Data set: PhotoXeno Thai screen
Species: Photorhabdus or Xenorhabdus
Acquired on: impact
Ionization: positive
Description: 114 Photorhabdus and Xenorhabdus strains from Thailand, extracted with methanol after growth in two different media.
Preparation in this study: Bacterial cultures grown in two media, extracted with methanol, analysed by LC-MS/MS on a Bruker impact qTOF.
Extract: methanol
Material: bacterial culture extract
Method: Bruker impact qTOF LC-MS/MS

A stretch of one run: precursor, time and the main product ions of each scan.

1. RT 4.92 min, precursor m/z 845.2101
845.214 | 4
540.035 | 7
410.027 | 4
349.073 | 13
348.070 | 100
137.063 | 4
136.061 | 81

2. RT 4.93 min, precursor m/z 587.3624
587.366 | 31
585.290 | 100
584.294 | 7
341.158 | 5
310.212 | 5
253.167 | 8
227.139 | 5
211.142 | 7
197.130 | 8
183.148 | 5
177.112 | 5
155.078 | 9
136.061 | 11
133.085 | 16
131.068 | 7
127.086 | 8
111.043 | 7
99.044 | 8

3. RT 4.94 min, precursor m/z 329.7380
326.245 | 35
230.198 | 16
213.161 | 40
185.165 | 35
142.086 | 77
131.129 | 5
114.090 | 100
100.074 | 5

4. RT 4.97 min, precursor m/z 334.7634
334.763 | 14
327.248 | 8
326.245 | 42
230.197 | 17
214.164 | 6
213.161 | 46
186.168 | 4
185.165 | 41
143.089 | 7
142.086 | 81
131.128 | 5
115.094 | 7
114.090 | 100
100.074 | 4

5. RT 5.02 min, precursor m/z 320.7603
320.760 | 15
301.260 | 10
227.176 | 34
213.160 | 27
199.181 | 11
196.133 | 6
188.176 | 28
185.165 | 15
171.149 | 7
157.137 | 8
156.101 | 20
143.089 | 6
142.085 | 78
128.106 | 29
115.093 | 6
114.090 | 86
101.114 | 7
100.111 | 100

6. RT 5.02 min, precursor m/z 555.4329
555.431 | 100
452.230 | 31
383.259 | 39
326.239 | 39
286.202 | 35
270.179 | 39
250.142 | 35
232.130 | 35
212.142 | 27
211.144 | 49
179.047 | 26
173.042 | 51
150.058 | 46
142.086 | 38
130.050 | 33
129.101 | 43
128.105 | 32
126.055 | 26

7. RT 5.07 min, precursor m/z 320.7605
320.760 | 15
318.667 | 7
318.166 | 22
315.273 | 7
227.176 | 20
213.160 | 35
202.191 | 19
196.134 | 6
188.175 | 12
185.165 | 20
156.102 | 7
150.130 | 6
143.089 | 10
142.086 | 94
128.107 | 9
115.092 | 8
114.090 | 100
100.111 | 48

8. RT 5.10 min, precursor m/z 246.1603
215.106 | 35
182.118 | 51
173.060 | 39
164.106 | 22
159.045 | 86
149.058 | 31
141.068 | 22
140.034 | 29
131.048 | 53
128.061 | 27
123.006 | 21
120.079 | 40
117.069 | 100
115.053 | 59
105.068 | 36
103.053 | 76
98.060 | 31
98.021 | 25

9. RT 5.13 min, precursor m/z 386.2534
386.253 | 20
265.037 | 20
205.016 | 9
188.072 | 9
173.042 | 38
170.083 | 14
157.065 | 28
155.084 | 9
141.071 | 17
136.974 | 21
134.026 | 100
131.049 | 10
129.070 | 9
128.069 | 18
126.101 | 9
120.079 | 9
114.089 | 9
110.058 | 9

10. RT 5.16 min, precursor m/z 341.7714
341.771 | 13
340.260 | 30
340.178 | 14
326.249 | 10
230.198 | 17
228.179 | 3
227.176 | 30
213.163 | 17
199.181 | 26
185.165 | 17
156.102 | 8
143.089 | 4
142.086 | 77
131.128 | 5
128.106 | 10
115.094 | 7
114.090 | 100
100.111 | 12

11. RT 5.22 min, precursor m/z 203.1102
153.069 | 4
136.094 | 6
135.091 | 63
129.070 | 4
128.062 | 4
121.076 | 4
120.080 | 7
119.068 | 12
118.064 | 100
117.057 | 11
108.078 | 5
107.069 | 3
106.064 | 36

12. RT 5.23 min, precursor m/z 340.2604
340.261 | 4
326.251 | 3
230.198 | 6
227.176 | 7
213.162 | 8
199.181 | 5
185.165 | 8
156.101 | 6
142.086 | 37
128.106 | 16
115.093 | 6
114.090 | 100
101.114 | 5
100.111 | 76
100.074 | 3

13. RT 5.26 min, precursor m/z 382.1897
382.189 | 100
379.748 | 12
379.683 | 5
379.246 | 17
379.180 | 9
357.298 | 5
342.272 | 4
341.771 | 13
326.246 | 3
286.707 | 3
286.206 | 9
213.160 | 3
188.069 | 4
159.092 | 3
142.086 | 4
134.026 | 3
114.091 | 4
100.111 | 4

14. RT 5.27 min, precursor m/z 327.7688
327.768 | 18
326.244 | 10
227.175 | 23
214.051 | 8
213.160 | 13
210.150 | 8
202.191 | 13
199.181 | 9
188.175 | 17
188.071 | 7
185.165 | 13
159.093 | 8
156.102 | 36
152.946 | 8
142.085 | 47
128.106 | 31
114.090 | 52
100.111 | 100

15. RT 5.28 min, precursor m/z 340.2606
326.244 | 4
244.214 | 6
227.181 | 4
213.160 | 10
199.180 | 4
185.165 | 9
142.086 | 42
131.128 | 3
128.106 | 6
115.093 | 7
114.090 | 100
100.111 | 29

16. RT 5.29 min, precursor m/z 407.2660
308.169 | 31
248.175 | 61
236.129 | 20
231.142 | 52
218.119 | 22
201.090 | 19
159.090 | 19
146.059 | 67
141.069 | 18
135.091 | 100
134.026 | 20
132.101 | 17
130.048 | 25
129.069 | 17
120.080 | 23
118.065 | 25
106.063 | 29
100.051 | 17

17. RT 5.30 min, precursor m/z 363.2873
363.286 | 41
360.182 | 34
359.683 | 39
359.182 | 40
326.245 | 62
316.166 | 32
213.161 | 57
188.176 | 35
185.165 | 53
177.112 | 42
166.089 | 49
144.076 | 88
142.085 | 100
134.026 | 60
133.085 | 81
122.026 | 31
114.090 | 52
104.051 | 30

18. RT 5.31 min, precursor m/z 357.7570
357.756 | 16
343.281 | 33
340.261 | 16
337.171 | 17
231.153 | 22
227.177 | 15
199.181 | 15
188.103 | 22
177.112 | 24
166.090 | 32
159.091 | 14
144.076 | 53
142.086 | 64
134.026 | 22
133.085 | 76
118.067 | 99
114.090 | 70
100.111 | 100

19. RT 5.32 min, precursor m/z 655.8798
655.881 | 21
653.345 | 29
651.393 | 24
651.329 | 42
650.828 | 100
647.867 | 43
647.367 | 78
626.372 | 23
451.207 | 23
393.263 | 29
331.081 | 32
312.192 | 27
284.139 | 24
255.168 | 28
241.156 | 35
188.091 | 22
177.112 | 19
133.059 | 20

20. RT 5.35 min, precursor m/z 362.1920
362.191 | 100
359.183 | 7
343.281 | 5
327.245 | 5
326.244 | 8
295.057 | 11
234.116 | 6
156.098 | 5
144.077 | 5
142.085 | 12
134.026 | 24
133.085 | 15
128.108 | 6
125.071 | 7
122.025 | 9
118.069 | 8
114.091 | 12
100.111 | 10

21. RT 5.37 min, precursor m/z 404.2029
404.202 | 100
401.693 | 2
401.194 | 4
400.750 | 2
400.251 | 3
393.209 | 1
385.745 | 1
385.245 | 3
379.247 | 1
349.183 | 1
230.114 | 1
221.092 | 1
208.102 | 1
157.065 | 4
146.059 | 2
133.085 | 2
111.042 | 1
99.043 | 1

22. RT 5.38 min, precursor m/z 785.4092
785.411 | 100
781.468 | 1
780.447 | 1
764.426 | 1
428.069 | 1
419.218 | 1
348.071 | 3
221.137 | 1
177.113 | 1
155.069 | 1
136.061 | 3
133.085 | 4
130.060 | 1
120.079 | 1
111.042 | 1
99.043 | 1

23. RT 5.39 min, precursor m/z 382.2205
379.748 | 37
379.245 | 59
286.705 | 9
286.206 | 23
221.137 | 11
188.104 | 12
188.070 | 10
177.113 | 17
175.096 | 9
166.090 | 27
144.076 | 56
133.085 | 100
131.070 | 10
124.078 | 9
122.064 | 23
111.042 | 12
100.049 | 10
99.042 | 16

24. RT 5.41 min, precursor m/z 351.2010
343.282 | 7
340.267 | 3
244.213 | 5
230.197 | 6
227.180 | 5
213.162 | 5
199.181 | 7
185.165 | 5
156.101 | 15
142.086 | 26
128.107 | 38
115.093 | 5
114.090 | 67
101.114 | 6
100.111 | 100

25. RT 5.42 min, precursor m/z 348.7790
348.779 | 16
344.285 | 5
343.281 | 22
341.263 | 5
340.261 | 20
326.248 | 4
244.214 | 6
230.198 | 6
227.176 | 19
213.161 | 10
199.180 | 19
185.165 | 11
156.101 | 16
142.086 | 35
128.107 | 26
114.090 | 38
101.114 | 6
100.111 | 100

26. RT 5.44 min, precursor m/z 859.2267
859.229 | 4
540.035 | 7
410.026 | 4
349.073 | 12
348.070 | 100
137.063 | 4
136.061 | 75

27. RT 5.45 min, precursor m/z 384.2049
384.204 | 100
381.196 | 5
380.250 | 4
379.242 | 3
373.213 | 4
371.723 | 3
348.778 | 7
326.244 | 13
290.190 | 4
285.690 | 3
213.161 | 5
188.102 | 3
177.112 | 3
166.090 | 6
144.076 | 5
142.086 | 3
133.086 | 6
100.111 | 3

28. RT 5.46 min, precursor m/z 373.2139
370.295 | 34
326.244 | 81
227.176 | 34
224.130 | 27
222.139 | 31
213.161 | 64
196.133 | 53
188.176 | 37
188.072 | 29
185.165 | 32
177.112 | 25
166.090 | 42
159.092 | 24
144.076 | 44
142.086 | 100
133.085 | 45
114.090 | 94
100.110 | 32

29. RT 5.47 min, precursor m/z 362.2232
357.295 | 15
354.276 | 9
239.027 | 7
227.174 | 14
199.180 | 10
177.112 | 13
156.102 | 10
155.100 | 7
142.085 | 21
134.026 | 15
133.085 | 31
128.106 | 32
124.081 | 12
118.067 | 23
114.089 | 32
102.066 | 18
101.113 | 8
100.111 | 100

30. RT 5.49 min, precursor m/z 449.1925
445.270 | 40
445.198 | 50
379.747 | 43
379.245 | 90
317.051 | 55
297.075 | 39
256.123 | 49
255.067 | 48
188.069 | 62
157.063 | 39
155.071 | 53
136.061 | 89
133.086 | 100
132.101 | 49
129.101 | 39
112.086 | 49
104.052 | 77
99.042 | 57

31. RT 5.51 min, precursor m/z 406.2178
406.218 | 100
404.705 | 1
404.204 | 2
403.710 | 2
403.209 | 3
395.228 | 1
392.736 | 1
392.235 | 1
232.133 | 1
210.117 | 1
188.104 | 2
177.112 | 2
166.090 | 3
144.076 | 4
133.085 | 5
123.079 | 1
122.064 | 1

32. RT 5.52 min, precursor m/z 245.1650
158.068 | 12
157.065 | 100
155.060 | 13
130.072 | 7
129.069 | 61
128.061 | 51
127.053 | 5
115.053 | 7

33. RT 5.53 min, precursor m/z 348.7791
348.778 | 12
343.282 | 5
340.262 | 11
326.245 | 3
244.213 | 5
227.178 | 12
213.160 | 10
199.181 | 8
185.164 | 9
156.101 | 9
142.086 | 23
130.048 | 4
128.107 | 11
114.090 | 28
101.114 | 7
100.111 | 100

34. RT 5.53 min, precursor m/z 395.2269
393.244 | 100
392.755 | 55
392.253 | 69
300.705 | 10
300.203 | 34
299.715 | 10
299.214 | 23
244.163 | 7
210.116 | 5
205.097 | 7
188.103 | 6
188.071 | 18
177.112 | 16
166.090 | 15
159.092 | 14
144.076 | 21
133.085 | 35
102.066 | 6

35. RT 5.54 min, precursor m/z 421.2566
421.256 | 100
419.226 | 56
404.254 | 34
378.731 | 18
328.217 | 13
219.122 | 12
188.105 | 12
177.111 | 20
166.091 | 16
155.069 | 11
149.023 | 38
144.077 | 21
134.027 | 16
133.085 | 76
129.054 | 12
122.065 | 25
111.043 | 13
99.042 | 15

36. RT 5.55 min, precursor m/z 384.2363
378.729 | 6
233.064 | 4
214.989 | 3
201.055 | 4
177.112 | 5
173.042 | 14
165.999 | 7
155.098 | 4
148.972 | 4
142.087 | 3
136.974 | 5
136.022 | 3
135.029 | 4
134.027 | 100
133.085 | 17
124.079 | 6
102.067 | 9

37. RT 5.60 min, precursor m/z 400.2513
400.251 | 100
308.213 | 1
307.712 | 8
307.211 | 24
298.222 | 1
253.166 | 2
251.170 | 3
213.135 | 3
205.097 | 3
196.107 | 2
188.071 | 5
168.113 | 1
159.092 | 4
134.026 | 1
129.101 | 1
126.101 | 1
115.086 | 1
109.075 | 2

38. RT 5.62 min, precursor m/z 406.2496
385.746 | 6
385.245 | 16
348.221 | 6
314.200 | 6
292.205 | 5
221.138 | 7
199.124 | 8
177.113 | 36
168.107 | 4
155.099 | 24
151.982 | 4
146.093 | 9
134.089 | 7
133.085 | 100
131.070 | 5
124.080 | 32
111.071 | 4
102.066 | 45

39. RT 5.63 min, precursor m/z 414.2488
414.248 | 100
393.258 | 16
392.755 | 37
392.255 | 98
362.728 | 9
321.209 | 20
299.214 | 15
221.139 | 10
188.104 | 14
188.071 | 15
177.112 | 26
166.090 | 26
159.092 | 10
149.022 | 9
144.076 | 32
134.026 | 33
133.085 | 53
102.066 | 11

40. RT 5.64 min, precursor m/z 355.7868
355.786 | 9
354.277 | 9
354.134 | 3
343.282 | 3
340.263 | 6
244.215 | 4
241.194 | 3
227.176 | 12
199.180 | 11
185.163 | 5
156.101 | 18
142.085 | 17
128.106 | 27
114.090 | 17
101.114 | 7
100.111 | 100

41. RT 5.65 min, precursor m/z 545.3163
496.814 | 5
496.314 | 7
440.274 | 4
439.772 | 10
389.239 | 6
326.244 | 10
276.162 | 8
258.146 | 6
215.139 | 31
188.147 | 9
187.144 | 100
177.112 | 7
147.112 | 11
133.085 | 19
130.085 | 7
129.102 | 20
120.080 | 13
101.070 | 5

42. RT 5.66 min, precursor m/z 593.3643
590.816 | 10
590.316 | 45
589.814 | 84
589.312 | 100
421.755 | 6
421.257 | 14
327.212 | 3
326.207 | 8
211.144 | 9
183.150 | 7
177.112 | 4
155.081 | 6
133.085 | 21
127.086 | 6
116.070 | 4
111.042 | 4

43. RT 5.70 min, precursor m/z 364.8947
364.893 | 34
358.891 | 4
276.159 | 11
258.144 | 10
233.167 | 6
216.143 | 3
215.139 | 22
188.147 | 10
187.144 | 100
169.133 | 4
147.112 | 19
143.117 | 5
142.121 | 4
130.086 | 8
129.102 | 56
121.083 | 4
120.080 | 41
101.070 | 10

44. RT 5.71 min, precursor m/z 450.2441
450.244 | 100
447.753 | 6
447.252 | 8
447.172 | 19
303.154 | 8
302.150 | 49
245.130 | 11
221.139 | 7
217.133 | 9
205.098 | 7
177.112 | 12
166.090 | 6
155.098 | 8
144.078 | 7
133.085 | 37
124.080 | 12
120.080 | 10
102.066 | 12

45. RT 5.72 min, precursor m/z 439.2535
437.241 | 26
425.191 | 51
415.249 | 31
407.181 | 33
398.254 | 44
391.749 | 44
391.242 | 44
351.156 | 42
250.146 | 26
234.120 | 31
232.133 | 34
215.107 | 33
188.103 | 31
177.113 | 51
166.089 | 89
144.076 | 45
133.085 | 100
125.070 | 66

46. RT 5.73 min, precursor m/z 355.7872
355.786 | 5
354.278 | 5
354.236 | 4
340.261 | 4
227.176 | 9
213.160 | 4
200.185 | 4
199.179 | 9
196.132 | 4
185.167 | 3
159.093 | 5
157.063 | 6
156.102 | 14
142.086 | 10
128.106 | 13
118.066 | 4
114.091 | 11
100.111 | 100

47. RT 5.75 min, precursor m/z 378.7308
378.730 | 100
300.204 | 4
286.692 | 2
286.192 | 9
285.690 | 37
282.192 | 2
256.166 | 3
233.163 | 3
229.148 | 25
220.143 | 9
205.097 | 3
195.149 | 2
188.071 | 10
170.093 | 3
159.092 | 8
115.086 | 3
100.075 | 2
95.059 | 2

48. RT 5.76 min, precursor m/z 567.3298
567.331 | 9
535.109 | 4
481.105 | 7
425.191 | 4
379.244 | 7
327.029 | 16
309.036 | 4
293.040 | 12
283.267 | 8
263.077 | 11
262.077 | 100
261.070 | 67
202.111 | 5
201.102 | 32
177.113 | 6
174.078 | 14
173.072 | 34
133.084 | 16

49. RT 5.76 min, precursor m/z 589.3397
589.340 | 23
587.057 | 100
425.193 | 12
378.728 | 11
371.225 | 9
359.005 | 16
283.173 | 10
262.075 | 19
261.071 | 10
250.142 | 9
239.150 | 12
201.104 | 13
195.122 | 13
177.112 | 32
155.070 | 12
133.085 | 87
131.068 | 11
113.058 | 9

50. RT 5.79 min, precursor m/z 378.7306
378.730 | 100
300.204 | 3
286.693 | 2
286.191 | 10
285.690 | 35
282.194 | 1
256.166 | 2
233.163 | 3
229.148 | 20
220.142 | 6
205.097 | 3
188.070 | 8
170.092 | 3
159.092 | 5
115.085 | 2
112.086 | 2
100.074 | 2
95.059 | 2

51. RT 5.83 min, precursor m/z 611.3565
611.351 | 20
459.280 | 6
331.175 | 7
327.199 | 8
287.149 | 8
283.176 | 14
239.150 | 13
221.139 | 11
199.097 | 11
195.124 | 14
178.116 | 6
177.112 | 44
175.097 | 11
155.069 | 11
134.088 | 10
133.085 | 100
131.070 | 6
111.043 | 7

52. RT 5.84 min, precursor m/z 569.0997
569.102 | 100
544.260 | 38
536.272 | 32
494.784 | 38
262.077 | 35
261.070 | 54
232.129 | 35
202.104 | 33
201.102 | 61
199.146 | 35
177.113 | 66
174.080 | 53
173.070 | 46
171.151 | 33
166.086 | 38
133.085 | 31
131.068 | 43
110.067 | 28

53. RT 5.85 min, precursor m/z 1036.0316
427.196 | 5
426.195 | 22
425.270 | 3
425.192 | 100
408.173 | 3
407.182 | 6
399.761 | 4
399.257 | 8
250.144 | 14
232.132 | 4
215.107 | 3

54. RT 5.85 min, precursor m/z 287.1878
269.128 | 18
260.203 | 8
241.133 | 8
227.117 | 27
200.124 | 10
199.122 | 100
177.051 | 9
163.087 | 8
157.066 | 13
152.055 | 11
132.101 | 14
130.085 | 15
129.108 | 15
128.106 | 94
128.064 | 11
117.070 | 10
105.069 | 9
98.059 | 9

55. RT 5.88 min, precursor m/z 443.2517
443.251 | 16
441.299 | 4
422.259 | 12
421.757 | 49
421.256 | 100
398.255 | 4
328.717 | 5
328.216 | 22
188.071 | 5
159.091 | 6
133.085 | 4

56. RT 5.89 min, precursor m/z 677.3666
677.364 | 100
675.365 | 2
674.864 | 3
674.357 | 5
666.876 | 3
666.374 | 3
437.236 | 1
331.174 | 1
305.157 | 1
287.150 | 1
243.123 | 1
177.112 | 6
175.097 | 1
155.070 | 1
134.089 | 2
133.086 | 17
131.070 | 1
111.043 | 1

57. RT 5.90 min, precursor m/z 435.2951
435.295 | 100
431.755 | 20
431.254 | 34
413.778 | 11
413.277 | 21
388.254 | 23
275.171 | 16
270.182 | 23
258.145 | 14
257.160 | 16
213.160 | 18
185.165 | 22
177.112 | 11
171.113 | 49
147.113 | 7
143.117 | 80
133.085 | 37
129.101 | 9

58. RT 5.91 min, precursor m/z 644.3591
644.361 | 48
640.345 | 23
569.318 | 18
525.288 | 30
481.262 | 21
437.238 | 30
435.296 | 22
430.247 | 19
425.192 | 43
407.181 | 62
334.139 | 47
312.156 | 33
305.155 | 31
261.132 | 19
217.105 | 19
177.111 | 26
133.086 | 100
131.069 | 17

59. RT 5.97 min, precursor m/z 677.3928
375.201 | 5
371.227 | 6
331.175 | 5
327.202 | 8
287.149 | 8
283.176 | 10
243.122 | 5
239.149 | 8
221.138 | 9
195.123 | 8
177.112 | 42
175.096 | 7
155.070 | 7
134.089 | 6
133.085 | 100
131.069 | 9
113.058 | 6
111.043 | 5

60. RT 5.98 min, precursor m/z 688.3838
688.387 | 34
569.317 | 9
525.289 | 16
481.262 | 18
437.236 | 16
407.182 | 14
393.210 | 12
349.184 | 14
305.158 | 15
287.148 | 9
261.131 | 18
221.138 | 9
217.105 | 7
188.102 | 7
177.112 | 37
134.088 | 9
133.085 | 100
131.070 | 7
